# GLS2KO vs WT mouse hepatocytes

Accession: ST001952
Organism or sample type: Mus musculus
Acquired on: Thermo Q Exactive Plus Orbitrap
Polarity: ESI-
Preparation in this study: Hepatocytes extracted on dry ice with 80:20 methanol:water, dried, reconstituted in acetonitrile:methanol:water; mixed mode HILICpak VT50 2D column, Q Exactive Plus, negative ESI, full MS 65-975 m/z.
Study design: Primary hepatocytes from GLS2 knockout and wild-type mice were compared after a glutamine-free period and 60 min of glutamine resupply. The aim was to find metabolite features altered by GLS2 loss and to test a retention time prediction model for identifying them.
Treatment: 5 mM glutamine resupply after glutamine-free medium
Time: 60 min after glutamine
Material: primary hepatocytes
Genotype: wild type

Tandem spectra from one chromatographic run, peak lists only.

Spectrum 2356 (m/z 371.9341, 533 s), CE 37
         m/e    Rel. Int.
=========================
    126.9054          100
    106.0945           10
     82.9892            9
    131.0695            8

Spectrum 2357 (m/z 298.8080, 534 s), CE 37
         m/e    Rel. Int.
=========================
    126.9054          100
     69.0813           76
    220.9166           71
    136.1542           69

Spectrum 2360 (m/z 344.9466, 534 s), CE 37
         m/e    Rel. Int.
=========================
    195.0518          100
    126.9057           84
     75.0090           24
    177.0406           13
     70.9952           13
    335.2674           11

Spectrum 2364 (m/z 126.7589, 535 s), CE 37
         m/e    Rel. Int.
=========================
    126.9054          100
    127.0500            1

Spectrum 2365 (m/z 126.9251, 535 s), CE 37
         m/e    Rel. Int.
=========================
    126.9054          100
    127.0517            1

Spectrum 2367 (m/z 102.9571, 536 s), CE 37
         m/e    Rel. Int.
=========================
     59.0139          100
     57.8885            5

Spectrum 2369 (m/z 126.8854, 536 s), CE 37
         m/e    Rel. Int.
=========================
    126.9054          100
    127.0486            1

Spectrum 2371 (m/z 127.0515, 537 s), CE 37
         m/e    Rel. Int.
=========================
    126.9055          100

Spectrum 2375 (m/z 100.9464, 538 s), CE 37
         m/e    Rel. Int.
=========================
    100.9464          100
     84.9514            5

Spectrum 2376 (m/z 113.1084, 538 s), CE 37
         m/e    Rel. Int.
=========================
     68.9960          100
     72.7851           12
     84.9908           10
     56.0098            6
     58.5513            5
     79.6690            5

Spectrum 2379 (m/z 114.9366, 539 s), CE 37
         m/e    Rel. Int.
=========================
    114.9366          100
     71.2418            6
     71.2379            4
     97.3832            3
     88.1329            3
     73.0930            2
     56.6206            2
     56.8426            2

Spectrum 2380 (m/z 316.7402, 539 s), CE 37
         m/e    Rel. Int.
=========================
    112.9860          100
    316.7411           59
    126.9056           15

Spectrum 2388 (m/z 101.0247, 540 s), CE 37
         m/e    Rel. Int.
=========================
     84.9516          100

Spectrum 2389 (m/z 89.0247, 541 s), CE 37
         m/e    Rel. Int.
=========================
     89.0249          100
     50.4764           25
     59.4235           24

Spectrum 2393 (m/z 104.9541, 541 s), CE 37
         m/e    Rel. Int.
=========================
     52.1147          100
     65.6514           92
     70.8548           86

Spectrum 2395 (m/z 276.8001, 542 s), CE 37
         m/e    Rel. Int.
=========================
    126.9053          100
    276.8001           98

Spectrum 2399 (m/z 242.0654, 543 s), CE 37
         m/e    Rel. Int.
=========================
    102.0564          100
    174.0779           35
    170.0443           34
    217.8466            6

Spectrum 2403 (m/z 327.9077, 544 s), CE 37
         m/e    Rel. Int.
=========================
    126.9053          100

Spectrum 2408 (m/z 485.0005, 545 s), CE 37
         m/e    Rel. Int.
=========================
    112.9859          100
    213.0503           49
    145.0622           45
    288.3078            8
    413.9720            7
    285.1359            7
     85.8857            7
     70.0421            6
    104.1123            6

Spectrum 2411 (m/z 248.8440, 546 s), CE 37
         m/e    Rel. Int.
=========================
     98.9494          100
    112.9861           70
    248.8440           18
    126.9054           11

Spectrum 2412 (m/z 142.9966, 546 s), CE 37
         m/e    Rel. Int.
=========================
     75.0090          100
     72.4021           11
     56.0814            9

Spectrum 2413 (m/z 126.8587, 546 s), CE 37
         m/e    Rel. Int.
=========================
    126.9054          100
    127.0485            1

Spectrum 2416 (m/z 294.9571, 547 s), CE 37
         m/e    Rel. Int.
=========================
    126.9056          100
     71.0360            6

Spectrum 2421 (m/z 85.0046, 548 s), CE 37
         m/e    Rel. Int.
=========================
     85.0048          100
     56.2217           52
     52.2733           44

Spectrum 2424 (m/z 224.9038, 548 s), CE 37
         m/e    Rel. Int.
=========================
    126.9055          100
     72.1222            7

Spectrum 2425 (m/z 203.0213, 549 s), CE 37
         m/e    Rel. Int.
=========================
    145.0624          100
    127.0518           14

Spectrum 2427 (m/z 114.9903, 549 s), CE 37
         m/e    Rel. Int.
=========================
     72.5458          100
     65.5713           50

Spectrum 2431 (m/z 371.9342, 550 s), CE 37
         m/e    Rel. Int.
=========================
    126.9054          100

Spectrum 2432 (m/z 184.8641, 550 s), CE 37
         m/e    Rel. Int.
=========================
    126.9055          100
    184.8648           46
     71.9957           16
     71.9991            5
    175.1272            5
     58.9747            5

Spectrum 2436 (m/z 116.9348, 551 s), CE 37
         m/e    Rel. Int.
=========================
    116.9349          100
     73.0297           26
     72.3621           10
     83.5044            5
     50.4002            5
     62.3983            5
     66.1139            5
     56.3146            4

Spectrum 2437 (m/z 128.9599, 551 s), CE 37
         m/e    Rel. Int.
=========================
     55.2533          100
    126.6974           91
     58.3257           90
     93.1537           88

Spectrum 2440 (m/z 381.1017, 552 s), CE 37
         m/e    Rel. Int.
=========================
    126.9055          100

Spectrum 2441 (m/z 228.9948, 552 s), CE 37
         m/e    Rel. Int.
=========================
     93.8576          100
    140.8005           99
     79.5108           96
     78.4564           90
    168.4341           89
    105.4356           86
    100.3133           83
     68.0392           81

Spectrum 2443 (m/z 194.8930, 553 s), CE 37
         m/e    Rel. Int.
=========================
    126.9055          100

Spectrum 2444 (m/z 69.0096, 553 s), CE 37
         m/e    Rel. Int.
=========================
     69.0098          100
     62.9866           51
     62.5700           45

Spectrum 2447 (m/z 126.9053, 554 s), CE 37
         m/e    Rel. Int.
=========================
    126.9054          100

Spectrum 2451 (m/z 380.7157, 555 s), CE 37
         m/e    Rel. Int.
=========================
    126.9054          100
    380.7160           13

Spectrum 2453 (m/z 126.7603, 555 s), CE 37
         m/e    Rel. Int.
=========================
    126.9055          100

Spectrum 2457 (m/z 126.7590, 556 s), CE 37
         m/e    Rel. Int.
=========================
    126.9055          100

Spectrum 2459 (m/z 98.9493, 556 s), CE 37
         m/e    Rel. Int.
=========================
     98.9494          100
     82.9544            5

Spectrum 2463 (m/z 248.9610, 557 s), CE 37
         m/e    Rel. Int.
=========================
     98.9494          100
    112.9860           29
    126.9054           12

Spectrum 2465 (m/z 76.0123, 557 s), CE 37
         m/e    Rel. Int.
=========================
     76.0126          100
     55.6033           26
     50.6756           20

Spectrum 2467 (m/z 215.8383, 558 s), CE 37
         m/e    Rel. Int.
=========================
    215.8385          100
    126.9055           57

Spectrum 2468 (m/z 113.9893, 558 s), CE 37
         m/e    Rel. Int.
=========================
     70.7598          100
     64.2329           10
    107.5291            9

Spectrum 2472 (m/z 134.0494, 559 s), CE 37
         m/e    Rel. Int.
=========================
    134.0480          100
    107.0368           29
     92.0256           10
     90.0763            5

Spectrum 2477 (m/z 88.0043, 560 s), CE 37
         m/e    Rel. Int.
=========================
     74.6293          100
     50.7523           96
     67.6110           96
     65.9283           89

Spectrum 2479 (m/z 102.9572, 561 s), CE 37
         m/e    Rel. Int.
=========================
     59.0138          100
     70.8484           34

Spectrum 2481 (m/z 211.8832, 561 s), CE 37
         m/e    Rel. Int.
=========================
    126.9053          100
    211.8834            7
    204.2401            5
     53.0141            4

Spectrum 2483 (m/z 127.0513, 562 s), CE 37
         m/e    Rel. Int.
=========================
    126.9055          100
    127.0491            1

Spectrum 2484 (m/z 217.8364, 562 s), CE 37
         m/e    Rel. Int.
=========================
    217.8367          100
    126.9054           61
     72.1014            6
     85.9896            3

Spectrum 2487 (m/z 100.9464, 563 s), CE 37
         m/e    Rel. Int.
=========================
    100.9464          100
     84.9514            4

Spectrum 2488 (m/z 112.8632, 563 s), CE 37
         m/e    Rel. Int.
=========================
     68.9959          100
     72.0942           11
     84.9909            6
     81.8774            5
     95.0644            5
     96.8563            5

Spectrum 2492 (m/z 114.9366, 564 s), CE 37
         m/e    Rel. Int.
=========================
    114.9367          100
     77.3342            2
     54.3373            2
     72.7839            2
     52.9548            2
     92.2899            2

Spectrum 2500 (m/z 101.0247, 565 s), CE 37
         m/e    Rel. Int.
=========================
     84.9515          100

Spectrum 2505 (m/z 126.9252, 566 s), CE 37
         m/e    Rel. Int.
=========================
    126.9054          100
    127.0518            1

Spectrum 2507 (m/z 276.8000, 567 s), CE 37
         m/e    Rel. Int.
=========================
    126.9054          100
    276.8001           85

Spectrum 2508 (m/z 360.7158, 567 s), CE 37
         m/e    Rel. Int.
=========================
    360.7167          100
    126.9055           67
     72.1157            5
     54.7077            5
    285.9736            5
    191.7349            5
    101.1561            5
     66.1395            4
     73.4289            4

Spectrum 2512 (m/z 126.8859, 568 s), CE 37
         m/e    Rel. Int.
=========================
    126.9054          100
    127.0488            1

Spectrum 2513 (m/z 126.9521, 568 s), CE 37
         m/e    Rel. Int.
=========================
    126.9054          100
    127.0493            1

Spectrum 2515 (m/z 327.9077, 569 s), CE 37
         m/e    Rel. Int.
=========================
    126.9054          100

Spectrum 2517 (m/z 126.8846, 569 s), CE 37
         m/e    Rel. Int.
=========================
    126.9054          100
    127.0516            1

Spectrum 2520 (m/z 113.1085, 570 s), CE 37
         m/e    Rel. Int.
=========================
     68.9959          100
     84.9909           17
     72.8277            4

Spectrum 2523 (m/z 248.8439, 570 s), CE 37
         m/e    Rel. Int.
=========================
     98.9494          100
    112.9861           23
    248.8441           18
    126.9053           11

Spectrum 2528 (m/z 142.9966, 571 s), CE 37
         m/e    Rel. Int.
=========================
     75.0089          100
     72.4018           15
     97.8156           11
    104.6822           10
     97.2302            9

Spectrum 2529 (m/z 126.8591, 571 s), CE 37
         m/e    Rel. Int.
=========================
    126.9054          100

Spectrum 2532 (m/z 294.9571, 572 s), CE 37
         m/e    Rel. Int.
=========================
    126.9054          100
     71.0348            5

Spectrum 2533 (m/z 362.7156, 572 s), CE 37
         m/e    Rel. Int.
=========================
    362.7164          100
    126.9054           88

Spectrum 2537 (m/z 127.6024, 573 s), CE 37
         m/e    Rel. Int.
=========================
     84.0576          100
     86.0009           96
     58.9841           81

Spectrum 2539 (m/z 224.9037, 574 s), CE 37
         m/e    Rel. Int.
=========================
    126.9055          100
     71.5117            9

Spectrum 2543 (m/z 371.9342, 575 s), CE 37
         m/e    Rel. Int.
=========================
    126.9054          100

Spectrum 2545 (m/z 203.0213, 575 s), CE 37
         m/e    Rel. Int.
=========================
    145.0625          100
    127.0517           10
    113.2335            8
     87.1294            7
     70.7353            7
     92.1876            6
     72.3650            6
    113.1648            6

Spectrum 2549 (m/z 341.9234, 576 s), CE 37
         m/e    Rel. Int.
=========================
    126.9054          100
    157.1837            4

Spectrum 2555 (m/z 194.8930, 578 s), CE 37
         m/e    Rel. Int.
=========================
    126.9054          100

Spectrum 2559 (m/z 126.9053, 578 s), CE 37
         m/e    Rel. Int.
=========================
    126.9053          100

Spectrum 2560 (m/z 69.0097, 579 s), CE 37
         m/e    Rel. Int.
=========================
     69.0097          100
     63.8118           63
     60.2888           59
     64.9930           57

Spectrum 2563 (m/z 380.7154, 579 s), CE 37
         m/e    Rel. Int.
=========================
    126.9055          100
    380.7159           12

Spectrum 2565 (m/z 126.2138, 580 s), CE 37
         m/e    Rel. Int.
=========================
     83.0044          100
     61.7447           87
     82.9306           82
     64.7823           70

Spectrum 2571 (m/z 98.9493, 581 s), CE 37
         m/e    Rel. Int.
=========================
     98.9494          100
     82.9544            5

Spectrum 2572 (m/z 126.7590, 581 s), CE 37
         m/e    Rel. Int.
=========================
    126.9053          100

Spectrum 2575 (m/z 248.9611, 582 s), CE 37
         m/e    Rel. Int.
=========================
     98.9494          100
    112.9860           21
    126.9054           11

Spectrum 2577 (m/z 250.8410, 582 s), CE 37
         m/e    Rel. Int.
=========================
    100.9464          100
    250.8416           18
    126.9053           12

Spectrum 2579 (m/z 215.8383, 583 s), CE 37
         m/e    Rel. Int.
=========================
    215.8386          100
    126.9055           52
     71.4383            4

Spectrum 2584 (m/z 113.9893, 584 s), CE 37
         m/e    Rel. Int.
=========================
     72.4027          100
     73.5689           61

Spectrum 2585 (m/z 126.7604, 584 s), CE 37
         m/e    Rel. Int.
=========================
    126.9054          100
    127.0495            1

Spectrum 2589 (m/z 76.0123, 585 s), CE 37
         m/e    Rel. Int.
=========================
     76.0123          100
     74.1106           28
     66.8482           25

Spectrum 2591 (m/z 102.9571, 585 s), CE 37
         m/e    Rel. Int.
=========================
     59.0139          100
     72.9198            6

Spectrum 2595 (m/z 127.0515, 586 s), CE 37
         m/e    Rel. Int.
=========================
    126.9054          100

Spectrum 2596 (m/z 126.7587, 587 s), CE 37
         m/e    Rel. Int.
=========================
    126.9054          100

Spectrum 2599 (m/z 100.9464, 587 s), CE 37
         m/e    Rel. Int.
=========================
    100.9464          100
     84.9515            4
     57.0345            1

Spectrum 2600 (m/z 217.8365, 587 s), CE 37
         m/e    Rel. Int.
=========================
    217.8365          100
    126.9054           54
     73.4495            4
    127.5902            3
     93.0886            3
     95.2678            2

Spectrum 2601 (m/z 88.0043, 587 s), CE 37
         m/e    Rel. Int.
=========================
     62.5459          100
